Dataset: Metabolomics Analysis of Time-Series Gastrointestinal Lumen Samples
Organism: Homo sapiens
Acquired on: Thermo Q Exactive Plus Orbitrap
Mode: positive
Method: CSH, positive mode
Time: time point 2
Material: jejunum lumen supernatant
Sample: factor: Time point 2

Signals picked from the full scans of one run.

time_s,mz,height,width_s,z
414,138.3629,9.1e4,5,-
414,144.1349,8.6e4,4,-
415,196.1598,1.6e5,5,-
415,546.8331,9.0e4,22,-
416,268.2279,9.2e4,10,-
417,676.8663,1.2e5,9,-
417,943.7402,3.5e5,8,1
417,492.8858,8.8e4,28,-
418,591.4979,3.5e5,4,1
418,196.1798,1.5e5,5,-
418,198.1774,2.6e5,4,-
418,186.0548,8.3e4,3,-
418,196.1194,1.0e5,8,-
418,198.1344,9.3e4,4,-
418,177.0221,7.9e4,6,-
418,260.1524,7.8e4,4,-
418,566.8906,7.7e4,10,-
419,241.2230,9.2e4,8,-
419,125.9867,1.0e5,5,-
419,447.9058,9.8e4,7,-
420,158.0199,1.2e5,5,-
420,292.2267,9.0e4,9,-
420,762.2229,8.8e4,2,-
420,198.9575,7.8e4,15,-
421,356.9106,3.2e5,140,-
421,304.2622,1.1e5,4,-
421,142.0043,3.8e5,15,-
421,140.9975,1.4e5,7,-
421,128.9539,1.0e5,5,-
421,144.1389,8.2e4,5,-
422,761.2226,1.3e5,4,-
422,152.1439,8.5e4,4,-
422,319.2451,8.2e4,5,-
422,341.3175,1.4e5,4,-
422,617.5136,1.4e5,4,1
422,140.0687,1.0e5,3,-
422,214.1191,1.3e5,3,-
422,602.8620,1.3e5,4,-
422,456.8579,1.1e5,4,-
422,164.1369,1.1e5,2,-
